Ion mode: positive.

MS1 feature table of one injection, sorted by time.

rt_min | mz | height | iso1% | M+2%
15.71 | 641.563 | 5.8e1 | - | -
15.71 | 665.650 | 4.6e1 | - | -
15.71 | 728.665 | 3.8e1 | - | -
15.72 | 624.611 | 1.3e2 | - | -
15.72 | 648.621 | 1.2e2 | 57 | -
15.72 | 598.503 | 1.1e2 | - | -
15.72 | 555.547 | 9.6e1 | - | -
15.72 | 638.628 | 8.7e1 | - | -
15.72 | 569.565 | 7.6e1 | - | -
15.72 | 474.387 | 6.8e1 | - | -
15.72 | 460.375 | 6.5e1 | - | -
15.72 | 700.645 | 6.4e1 | - | -
15.72 | 513.405 | 5.5e1 | - | -
15.72 | 353.285 | 4.8e1 | - | -
15.72 | 790.556 | 4.6e1 | - | -
15.72 | 751.516 | 4.5e1 | - | -
15.72 | 407.329 | 4.2e1 | - | -
15.72 | 758.558 | 4.1e1 | - | -
15.72 | 744.531 | 3.5e1 | - | -
15.73 | 589.527 | 1.4e2 | - | -
15.73 | 497.472 | 1.3e2 | - | -
15.73 | 626.553 | 1.1e2 | - | -
15.73 | 674.634 | 9.9e1 | - | -
15.73 | 609.586 | 9.7e1 | - | -
15.73 | 587.514 | 9.1e1 | - | -
15.73 | 597.592 | 5.9e1 | - | -
15.73 | 700.541 | 5.9e1 | - | -
15.73 | 704.520 | 5.6e1 | - | -
15.73 | 716.684 | 4.5e1 | - | -
15.73 | 720.693 | 4.3e1 | - | -
15.73 | 707.459 | 4.1e1 | - | -
15.74 | 624.619 | 1.2e2 | - | -
15.74 | 573.492 | 1.1e2 | - | -
15.74 | 670.593 | 8.6e1 | - | -
15.74 | 391.279 | 7.1e1 | - | -
15.74 | 425.368 | 7.0e1 | - | -
15.74 | 616.436 | 6.8e1 | - | -
15.74 | 145.960 | 4.7e1 | - | -
15.74 | 644.463 | 3.7e1 | - | -
15.75 | 648.610 | 1.3e2 | - | -
15.75 | 511.370 | 5.5e1 | - | -
15.75 | 500.396 | 5.3e1 | - | -
15.75 | 691.647 | 5.0e1 | - | -
15.75 | 593.557 | 1.3e2 | - | -
15.75 | 493.439 | 1.2e2 | - | -
15.75 | 617.556 | 8.9e1 | - | -
15.75 | 443.329 | 7.4e1 | - | -
15.75 | 654.571 | 7.0e1 | - | -
15.75 | 541.417 | 6.1e1 | - | -
15.75 | 428.412 | 5.1e1 | - | -
15.75 | 432.347 | 4.0e1 | - | -
15.75 | 748.550 | 3.5e1 | - | -
15.76 | 561.500 | 1.4e2 | - | -
15.76 | 596.588 | 1.3e2 | - | -
15.76 | 658.494 | 1.2e2 | - | -
15.76 | 642.560 | 1.2e2 | - | -
15.76 | 445.322 | 1.1e2 | - | -
15.76 | 483.457 | 9.9e1 | - | -
15.76 | 462.391 | 9.2e1 | - | -
15.76 | 491.418 | 9.2e1 | - | -
15.76 | 436.380 | 8.9e1 | - | -
15.76 | 527.520 | 8.3e1 | - | -
15.76 | 645.597 | 7.7e1 | - | -
15.76 | 597.479 | 7.1e1 | - | -
15.76 | 668.586 | 6.5e1 | - | -
15.76 | 501.393 | 5.8e1 | - | -
15.76 | 102.093 | 3.9e1 | - | -
15.76 | 653.657 | 3.2e1 | - | -
15.77 | 561.504 | 1.4e2 | - | -
15.77 | 584.484 | 1.2e2 | - | -
15.77 | 607.580 | 1.0e2 | - | -
15.77 | 698.615 | 6.7e1 | - | -
15.77 | 596.482 | 5.7e1 | - | -
15.77 | 652.553 | 5.1e1 | - | -
15.77 | 720.659 | 4.7e1 | - | -
15.77 | 791.566 | 4.2e1 | - | -
15.78 | 612.523 | 1.3e2 | - | -
15.78 | 662.634 | 1.1e2 | - | -
15.78 | 527.528 | 9.9e1 | - | -
15.78 | 557.468 | 8.8e1 | - | -
15.78 | 647.601 | 8.7e1 | - | -
15.78 | 633.586 | 8.7e1 | - | -
15.78 | 613.516 | 8.4e1 | - | -
15.78 | 568.459 | 7.6e1 | - | -
15.78 | 528.536 | 7.3e1 | - | -
15.78 | 411.357 | 7.1e1 | - | -
15.78 | 499.391 | 6.8e1 | - | -
15.78 | 408.349 | 6.6e1 | - | -
15.78 | 686.641 | 5.6e1 | - | -
15.78 | 420.346 | 5.0e1 | - | -
15.78 | 637.519 | 4.5e1 | - | -
15.78 | 458.361 | 4.5e1 | - | -
15.78 | 354.190 | 4.1e1 | - | -
15.78 | 740.642 | 4.0e1 | - | -
15.78 | 414.402 | 3.4e1 | - | -
15.79 | 485.374 | 9.6e1 | - | -
15.79 | 609.597 | 9.6e1 | - | -
15.79 | 649.613 | 7.5e1 | - | -
15.79 | 688.633 | 7.1e1 | - | -
15.79 | 412.372 | 6.5e1 | - | -
